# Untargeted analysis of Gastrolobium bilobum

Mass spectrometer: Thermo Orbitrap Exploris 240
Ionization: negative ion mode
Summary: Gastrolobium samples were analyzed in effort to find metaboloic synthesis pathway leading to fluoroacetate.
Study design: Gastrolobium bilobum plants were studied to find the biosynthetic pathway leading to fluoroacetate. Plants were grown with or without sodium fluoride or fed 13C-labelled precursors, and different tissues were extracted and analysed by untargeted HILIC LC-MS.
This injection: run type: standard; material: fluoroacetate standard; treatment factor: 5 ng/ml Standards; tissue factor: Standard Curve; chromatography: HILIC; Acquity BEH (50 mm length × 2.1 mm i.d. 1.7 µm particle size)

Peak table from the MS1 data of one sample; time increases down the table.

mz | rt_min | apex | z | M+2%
187.0976 | 1.61 | 3.3e4 | - | -
374.8335 | 1.61 | 3.3e4 | - | -
92.9280 | 1.61 | 2.6e5 | - | -
214.8798 | 1.61 | 1.8e5 | - | -
120.0316 | 1.61 | 1.7e5 | - | -
337.7935 | 1.61 | 1.4e5 | - | -
299.8660 | 1.61 | 1.3e5 | - | -
263.8893 | 1.61 | 1.2e5 | - | -
188.9418 | 1.61 | 1.1e5 | - | -
223.9001 | 1.61 | 1.1e5 | - | -
201.8020 | 1.61 | 8.3e4 | - | -
176.8259 | 1.61 | 8.2e4 | - | -
359.8773 | 1.61 | 8.1e4 | - | -
163.8974 | 1.61 | 7.3e4 | - | -
177.9130 | 1.61 | 5.5e4 | - | -
230.9000 | 1.61 | 5.2e4 | - | -
150.8867 | 1.61 | 5.0e4 | - | -
222.9031 | 1.61 | 4.6e4 | - | -
119.9075 | 1.61 | 4.2e4 | - | -
228.9866 | 1.61 | 4.2e4 | - | -
196.8771 | 1.61 | 4.0e4 | - | -
79.0176 | 1.61 | 3.8e4 | - | -
132.9002 | 1.61 | 3.6e4 | - | -
152.8837 | 1.61 | 3.2e4 | - | -
153.8685 | 1.61 | 2.5e5 | - | -
261.8923 | 1.61 | 2.4e5 | - | -
297.8692 | 1.61 | 2.4e5 | - | -
219.8455 | 1.61 | 2.2e5 | - | -
199.8050 | 1.61 | 2.2e5 | - | -
177.9030 | 1.61 | 2.1e5 | 1 | -
265.8509 | 1.61 | 2.0e5 | - | -
248.9219 | 1.61 | 2.0e5 | - | -
155.8657 | 1.61 | 1.9e5 | - | -
221.8425 | 1.61 | 1.7e5 | - | -
253.8268 | 1.61 | 1.6e5 | - | -
258.8190 | 1.61 | 1.6e5 | - | -
158.8467 | 1.61 | 1.5e5 | - | -
256.8220 | 1.61 | 1.5e5 | - | -
267.8479 | 1.61 | 1.4e5 | - | -
357.8800 | 1.61 | 1.3e5 | - | -
261.8132 | 1.61 | 8.6e4 | - | -
321.9035 | 1.61 | 8.0e4 | - | -
325.8623 | 1.61 | 7.7e4 | - | -
234.8505 | 1.61 | 7.4e4 | - | -
205.8398 | 1.61 | 6.5e4 | - | -
211.8853 | 1.61 | 5.7e4 | - | -
182.8713 | 1.61 | 5.6e4 | - | -
175.0010 | 1.61 | 5.5e4 | - | -
216.8768 | 1.61 | 5.4e4 | - | -
186.9342 | 1.61 | 4.2e4 | - | -
96.9220 | 1.61 | 3.5e4 | - | -
196.8532 | 1.61 | 3.4e4 | - | -
327.8588 | 1.61 | 3.1e4 | - | -
144.9193 | 1.61 | 2.4e4 | - | -
136.8917 | 1.62 | 2.2e5 | - | -
233.9295 | 1.62 | 1.8e5 | - | -
173.8285 | 1.62 | 1.8e5 | - | -
68.9958 | 1.62 | 9.6e4 | - | -
173.0043 | 1.62 | 8.9e4 | - | -
319.8270 | 1.62 | 6.5e4 | - | -
157.9314 | 1.62 | 6.1e4 | - | -
249.9424 | 1.62 | 5.0e4 | - | -
184.8684 | 1.62 | 4.8e4 | - | -
301.8166 | 1.62 | 4.7e4 | - | -
267.9527 | 1.62 | 3.0e4 | - | -
171.9469 | 1.62 | 1.4e5 | - | -
227.0561 | 1.62 | 6.7e4 | - | -
229.0015 | 1.62 | 4.5e4 | - | -
143.9520 | 1.62 | 3.8e4 | - | -
103.0037 | 1.62 | 5.1e4 | - | -
219.9501 | 1.62 | 5.0e4 | - | -
336.9478 | 1.62 | 4.3e4 | - | -
182.8967 | 1.62 | 7.5e4 | - | -
138.8602 | 1.62 | 2.6e4 | - | -
252.9784 | 1.63 | 8.9e4 | - | -
135.9711 | 1.63 | 4.2e4 | - | -
118.9307 | 1.63 | 8.5e4 | - | -
162.9869 | 1.63 | 3.0e4 | - | -
196.9470 | 1.63 | 7.0e4 | - | -
315.8932 | 1.63 | 6.0e4 | - | -
196.9943 | 1.63 | 4.8e4 | - | -
332.8486 | 1.63 | 4.6e4 | - | -
130.9577 | 1.63 | 3.7e4 | - | -
176.9493 | 1.63 | 3.4e4 | - | -
400.8357 | 1.63 | 3.2e4 | - | -
410.8648 | 1.64 | 5.7e4 | - | -
162.9399 | 1.64 | 4.5e4 | - | -
338.8670 | 1.64 | 4.3e4 | - | -
145.9497 | 1.64 | 3.5e4 | - | -
242.9997 | 1.64 | 3.1e4 | - | -
82.0285 | 1.64 | 2.6e4 | - | -
348.8960 | 1.64 | 7.0e4 | - | -
174.9538 | 1.64 | 5.7e4 | - | -
219.9629 | 1.64 | 5.1e4 | - | -
416.8830 | 1.64 | 3.2e4 | - | -
426.8386 | 1.64 | 2.9e4 | - | -
328.8380 | 1.64 | 2.9e4 | - | -
230.9985 | 1.64 | 2.5e4 | - | -
199.0065 | 1.64 | 2.5e4 | - | -
296.8819 | 1.64 | 2.5e4 | - | -
264.9345 | 1.64 | 1.8e5 | - | -
280.9085 | 1.64 | 8.1e4 | - | -
254.9056 | 1.64 | 7.8e4 | - | -
342.8774 | 1.64 | 8.8e4 | - | -
57.9757 | 1.64 | 7.4e4 | - | -
270.8797 | 1.64 | 4.7e4 | - | -
102.9488 | 1.64 | 3.6e4 | - | -
101.9809 | 1.64 | 2.9e4 | - | -
238.9492 | 1.64 | 2.8e4 | - | -
322.8932 | 1.64 | 5.1e4 | - | -
114.9898 | 1.64 | 2.9e4 | - | -
400.9090 | 1.64 | 2.8e4 | - | -
324.8904 | 1.65 | 2.4e4 | - | -
158.9754 | 1.65 | 4.1e4 | - | -
115.0037 | 1.65 | 3.9e4 | - | -
210.9837 | 1.65 | 2.8e4 | - | -
328.9044 | 1.65 | 2.3e4 | - | -
174.9560 | 1.65 | 9.1e4 | - | -
312.8646 | 1.65 | 3.4e4 | - | -
376.8305 | 1.65 | 3.1e4 | - | -
207.9186 | 1.65 | 4.9e4 | - | -
197.8899 | 1.65 | 4.7e4 | - | -
314.9305 | 1.65 | 4.0e4 | - | -
290.8938 | 1.65 | 2.8e4 | - | -
203.0737 | 1.65 | 2.5e4 | - | -
296.9814 | 1.66 | 5.2e4 | - | -
197.8522 | 1.66 | 4.1e4 | - | -
293.1761 | 1.66 | 3.9e4 | - | -
178.9037 | 1.66 | 2.5e4 | - | -
350.8604 | 1.66 | 3.0e4 | - | -
166.9937 | 1.66 | 2.9e4 | - | -
393.8503 | 1.66 | 2.8e4 | - | -
287.9505 | 1.66 | 2.4e4 | - | -
316.9091 | 1.66 | 4.4e4 | - | -
255.9272 | 1.66 | 4.3e4 | - | -
187.0976 | 1.66 | 3.8e4 | - | -
374.9068 | 1.66 | 3.3e4 | - | -
145.0507 | 1.66 | 3.3e4 | - | -
80.0016 | 1.66 | 3.1e4 | - | -
174.8288 | 1.66 | 1.7e5 | - | -
291.8573 | 1.66 | 7.2e4 | - | -
173.8285 | 1.66 | 5.9e4 | - | -
134.0472 | 1.66 | 5.8e4 | - | -
289.9082 | 1.66 | 4.7e4 | - | -
328.9591 | 1.66 | 4.4e4 | - | -
364.8895 | 1.67 | 6.1e4 | - | -
153.8686 | 1.67 | 3.6e4 | - | -
195.8553 | 1.67 | 3.6e4 | - | -
315.9381 | 1.67 | 3.5e4 | - | -
357.8788 | 1.67 | 3.0e4 | - | -
138.9068 | 1.67 | 2.9e4 | - | -
215.9368 | 1.67 | 2.8e4 | - | -
315.8334 | 1.67 | 9.2e4 | - | -
265.8510 | 1.67 | 8.5e4 | - | -
275.8796 | 1.67 | 5.5e4 | - | -
315.9272 | 1.67 | 4.3e4 | - | -
188.9332 | 1.67 | 3.6e4 | - | -
262.8542 | 1.67 | 2.5e4 | - | -
238.8700 | 1.67 | 2.4e4 | - | -
374.8333 | 1.67 | 4.7e4 | - | -
339.8383 | 1.67 | 4.2e4 | - | -
172.8678 | 1.67 | 1.6e5 | - | -
191.8551 | 1.67 | 3.6e4 | - | -
240.9453 | 1.67 | 3.4e4 | - | -
346.8787 | 1.67 | 2.9e4 | - | -
297.1534 | 1.67 | 2.6e4 | - | -
93.0206 | 1.68 | 1.6e5 | - | -
317.8305 | 1.68 | 6.8e4 | - | -
267.8480 | 1.68 | 5.5e4 | - | -
364.9280 | 1.68 | 3.7e4 | - | -
135.0425 | 1.68 | 3.5e4 | - | -
230.9000 | 1.68 | 4.7e4 | - | -
274.8804 | 1.68 | 4.3e4 | - | -
121.0394 | 1.68 | 3.4e4 | - | -
199.8503 | 1.68 | 3.3e4 | - | -
310.9022 | 1.68 | 3.3e4 | - | -
230.9983 | 1.68 | 3.3e4 | - | -
180.8996 | 1.68 | 2.4e5 | - | -
176.8260 | 1.68 | 6.2e4 | - | -
228.9029 | 1.68 | 5.5e4 | - | -
296.8904 | 1.68 | 4.7e4 | - | -
192.9287 | 1.68 | 4.5e4 | - | -
384.9352 | 1.68 | 6.4e4 | - | -
289.8902 | 1.68 | 6.0e4 | - | -
270.8983 | 1.68 | 5.0e4 | - | -
308.9161 | 1.68 | 3.3e4 | - | -
248.8872 | 1.69 | 1.1e5 | - | -
287.9116 | 1.69 | 9.1e4 | - | -
121.9441 | 1.69 | 8.9e4 | - | -
136.9098 | 1.69 | 6.4e4 | - | -
184.9159 | 1.69 | 5.7e4 | - | -
261.8925 | 1.69 | 3.4e4 | - | -
300.9212 | 1.69 | 2.7e4 | - | -
357.8786 | 1.69 | 2.8e4 | - | -
250.8840 | 1.69 | 4.0e4 | - | -
219.8455 | 1.69 | 5.9e4 | - | -
163.8396 | 1.69 | 4.5e4 | - | -
157.9313 | 1.69 | 4.4e4 | - | -
318.8723 | 1.69 | 3.6e4 | - | -
386.8592 | 1.69 | 2.8e4 | - | -
184.9929 | 1.69 | 2.5e4 | - | -
286.9508 | 1.70 | 2.6e5 | - | -
118.9926 | 1.70 | 2.4e5 | - | -
212.9273 | 1.70 | 1.6e5 | - | -
212.9792 | 1.70 | 1.2e5 | - | -
126.9050 | 1.70 | 6.2e4 | - | -
239.9452 | 1.70 | 5.2e4 | - | -
103.0037 | 1.70 | 3.9e4 | - | -
114.9341 | 1.70 | 3.9e4 | - | -
221.9029 | 1.70 | 1.6e5 | - | -
248.9218 | 1.70 | 1.3e5 | 1 | -
188.9416 | 1.70 | 1.3e5 | - | -
158.8468 | 1.70 | 9.2e4 | - | -
194.9887 | 1.70 | 6.4e4 | - | -
203.9367 | 1.70 | 6.3e4 | - | -
240.8708 | 1.70 | 5.9e4 | - | -
259.8163 | 1.70 | 5.3e4 | - | -
293.8543 | 1.70 | 5.3e4 | - | -
176.9494 | 1.70 | 4.5e4 | - | -
294.9821 | 1.70 | 3.4e4 | - | -
153.8687 | 1.70 | 2.8e4 | - | -
514.1782 | 1.70 | 1.7e5 | - | -
257.8192 | 1.70 | 1.6e5 | - | -
68.9957 | 1.70 | 1.5e5 | - | -
255.8222 | 1.70 | 1.5e5 | - | -
478.1286 | 1.70 | 1.3e5 | 1 | -
66.0098 | 1.70 | 9.6e4 | - | -
185.9474 | 1.70 | 8.1e4 | - | -
297.8230 | 1.70 | 6.0e4 | - | -
249.9423 | 1.70 | 5.6e4 | - | -
238.8702 | 1.70 | 5.5e4 | - | -
80.0016 | 1.70 | 5.2e4 | - | -
228.9866 | 1.70 | 4.8e4 | - | -
160.0377 | 1.70 | 4.4e4 | - | -
237.8712 | 1.70 | 4.4e4 | - | -
234.8722 | 1.70 | 4.0e4 | - | -
260.9659 | 1.70 | 4.0e4 | - | -
173.0455 | 1.70 | 3.9e4 | - | -
79.0176 | 1.70 | 3.6e4 | - | -
187.0974 | 1.70 | 3.1e4 | - | -
203.0738 | 1.70 | 3.1e4 | - | -
203.0752 | 1.70 | 3.1e4 | - | -
177.9131 | 1.70 | 2.7e4 | - | -
189.8580 | 1.71 | 1.7e5 | - | -
463.1817 | 1.71 | 1.2e5 | - | -
87.0087 | 1.71 | 9.3e4 | - | -
227.0596 | 1.71 | 8.3e4 | - | -
492.1965 | 1.71 | 8.0e4 | - | -
223.9002 | 1.71 | 7.4e4 | - | -
462.1649 | 1.71 | 6.6e4 | - | -
262.9761 | 1.71 | 4.9e4 | - | -
267.9529 | 1.71 | 4.5e4 | - | -
221.8425 | 1.71 | 3.9e4 | - | -
212.9350 | 1.71 | 3.7e4 | - | -
174.8650 | 1.71 | 3.6e4 | - | -
530.1518 | 1.71 | 3.5e4 | - | -
444.9725 | 1.71 | 3.0e4 | - | -
275.8882 | 1.71 | 2.8e4 | - | -
187.8610 | 1.71 | 2.4e5 | - | -
239.0665 | 1.71 | 1.6e5 | - | -
344.9791 | 1.71 | 9.9e4 | - | -
318.9798 | 1.71 | 9.8e4 | - | -
186.9342 | 1.71 | 7.2e4 | - | -
166.8332 | 1.71 | 6.7e4 | - | -
241.0637 | 1.71 | 6.5e4 | - | -
266.0855 | 1.71 | 5.9e4 | - | -
290.9048 | 1.71 | 5.3e4 | - | -
325.1844 | 1.71 | 4.6e4 | - | -
362.9698 | 1.71 | 2.6e5 | 1 | -
249.0953 | 1.71 | 9.4e4 | - | -
96.9697 | 1.71 | 7.4e4 | - | -
346.8785 | 1.71 | 4.2e4 | - | -
211.9310 | 1.71 | 1.1e5 | - | -
311.1688 | 1.71 | 4.5e4 | - | -
366.8866 | 1.71 | 4.0e4 | - | -
289.8905 | 1.71 | 3.8e4 | - | -
145.0506 | 1.71 | 3.3e4 | - | -
168.9894 | 1.72 | 7.0e4 | - | -
357.8772 | 1.72 | 3.8e4 | - | -
332.8487 | 1.72 | 3.0e4 | - | -
178.9038 | 1.72 | 2.8e4 | - | -
237.9495 | 1.72 | 1.7e5 | - | -
268.9014 | 1.72 | 7.5e4 | - | -
104.9538 | 1.72 | 1.4e5 | - | -
82.9719 | 1.72 | 1.1e5 | - | -
250.9816 | 1.72 | 1.8e5 | - | -
63.9926 | 1.72 | 4.2e4 | - | -
262.8540 | 1.72 | 4.2e4 | - | -
197.8898 | 1.72 | 3.9e4 | - | -
168.9810 | 1.72 | 3.0e4 | - | -
287.9505 | 1.72 | 2.9e4 | - | -
288.9468 | 1.73 | 9.8e4 | - | -
278.0005 | 1.73 | 9.7e4 | - | -
144.9918 | 1.73 | 5.9e4 | - | -
313.9310 | 1.73 | 1.8e5 | - | -
342.8774 | 1.73 | 7.7e4 | - | -
306.8457 | 1.73 | 3.4e4 | - | -
298.8874 | 1.73 | 3.3e4 | - | -
375.8779 | 1.73 | 3.1e4 | - | -
335.8910 | 1.73 | 1.0e5 | - | -
260.9658 | 1.73 | 3.2e4 | - | -
325.1843 | 1.73 | 3.0e4 | - | -
82.0285 | 1.73 | 2.8e4 | - | -
163.9857 | 1.73 | 4.7e4 | - | -
68.0142 | 1.73 | 3.0e4 | - | -
316.8747 | 1.74 | 1.2e5 | - | -
296.8904 | 1.74 | 5.2e4 | - | -
374.8333 | 1.74 | 3.3e4 | - | -
145.0506 | 1.74 | 3.2e4 | - | -
256.9028 | 1.74 | 2.8e4 | - | -
330.9558 | 1.74 | 2.8e4 | - | -
210.9834 | 1.74 | 2.4e4 | - | -
96.0203 | 1.74 | 4.0e4 | - | -
336.9477 | 1.74 | 5.3e4 | - | -
79.0176 | 1.74 | 4.4e4 | - | -
328.9590 | 1.74 | 4.1e4 | - | -
364.9282 | 1.75 | 4.8e4 | - | -
160.0377 | 1.75 | 3.9e4 | - | -
248.9731 | 1.75 | 3.0e4 | - | -
262.9897 | 1.75 | 2.9e4 | - | -
293.1759 | 1.75 | 2.4e4 | - | -
403.8782 | 1.75 | 4.5e4 | - | -
400.8359 | 1.75 | 3.8e4 | - | -
234.8722 | 1.75 | 3.1e4 | - | -
172.9414 | 1.75 | 3.1e4 | - | -
203.0738 | 1.75 | 2.9e4 | - | -
234.8323 | 1.75 | 7.8e4 | - | -
207.9186 | 1.75 | 4.4e4 | - | -
328.9978 | 1.75 | 3.6e4 | - | -
135.0425 | 1.75 | 3.1e4 | - | -
140.9861 | 1.75 | 3.3e4 | - | -
383.8806 | 1.75 | 2.7e4 | - | -
132.9918 | 1.76 | 1.5e5 | - | -
299.9192 | 1.76 | 1.7e5 | - | -
363.9729 | 1.76 | 3.1e4 | - | -
121.0393 | 1.76 | 2.9e4 | - | -
314.9309 | 1.76 | 4.9e4 | - | -
239.9032 | 1.76 | 4.3e4 | - | -
386.8416 | 1.76 | 4.0e4 | - | -
231.9391 | 1.76 | 3.7e4 | - | -
237.8712 | 1.76 | 3.2e4 | - | -
203.0751 | 1.76 | 3.0e4 | - | -
273.8830 | 1.77 | 3.5e4 | - | -
408.8235 | 1.77 | 2.8e4 | - | -
157.0118 | 1.77 | 5.0e4 | - | -
137.0245 | 1.77 | 2.6e4 | - | -
240.9288 | 1.77 | 7.5e4 | - | -
122.9755 | 1.77 | 2.9e4 | - | -
196.9943 | 1.77 | 7.0e4 | - | -
324.9080 | 1.77 | 3.9e4 | - | -
318.8718 | 1.78 | 5.0e4 | - | -
164.9570 | 1.78 | 4.4e4 | - | -
294.9823 | 1.78 | 3.2e4 | - | -
181.9766 | 1.78 | 2.6e4 | - | -
212.9649 | 1.78 | 5.4e4 | - | -
231.9241 | 1.78 | 3.5e4 | - | -
192.9285 | 1.78 | 2.8e4 | - | -
444.9729 | 1.78 | 2.5e4 | - | -
376.9202 | 1.78 | 5.0e4 | - | -
256.9024 | 1.78 | 3.3e4 | - | -
364.8771 | 1.78 | 2.5e4 | - | -
173.9575 | 1.78 | 1.1e5 | - | -
308.9329 | 1.78 | 4.6e4 | - | -
256.9205 | 1.78 | 2.9e4 | - | -
232.7640 | 1.79 | 8.3e4 | - | -
421.8836 | 1.79 | 3.1e4 | - | -
411.8810 | 1.79 | 3.0e4 | - | -
174.9542 | 1.79 | 1.4e5 | - | -
227.0556 | 1.79 | 5.8e4 | - | -
472.8339 | 1.79 | 5.0e4 | - | -
168.9811 | 1.79 | 3.4e4 | - | -
238.9317 | 1.79 | 2.1e5 | - | -
310.9021 | 1.79 | 6.8e4 | - | -
256.9612 | 1.79 | 2.5e4 | - | -
220.9597 | 1.79 | 1.2e5 | - | -
296.9409 | 1.79 | 1.0e5 | - | -
207.0510 | 1.79 | 5.8e4 | - | -
328.9042 | 1.79 | 4.3e4 | - | -
221.8006 | 1.79 | 3.9e4 | - | -
154.9474 | 1.80 | 1.0e5 | - | -
242.9434 | 1.80 | 7.3e4 | - | -
265.9506 | 1.80 | 7.0e4 | - | -
259.9187 | 1.80 | 2.7e4 | - | -
215.0327 | 1.80 | 2.7e4 | - | -
262.8539 | 1.80 | 2.4e4 | - | -
328.9590 | 1.80 | 2.4e4 | - | -
142.9818 | 1.80 | 1.6e5 | - | -
178.8151 | 1.80 | 5.1e4 | - | -
390.8808 | 1.80 | 4.9e4 | - | -
446.9062 | 1.80 | 3.3e4 | - | -
322.9137 | 1.80 | 3.2e4 | - | -
310.9310 | 1.80 | 6.2e4 | - | -
308.9162 | 1.80 | 7.2e4 | - | -
112.9805 | 1.80 | 4.8e4 | - | -
520.8364 | 1.80 | 4.3e4 | - | -
364.9283 | 1.80 | 3.4e4 | - | -
254.9264 | 1.80 | 3.3e4 | - | -
285.9086 | 1.81 | 5.5e4 | - | -
400.8362 | 1.81 | 3.5e4 | - | -
145.9237 | 1.81 | 3.2e4 | - | -
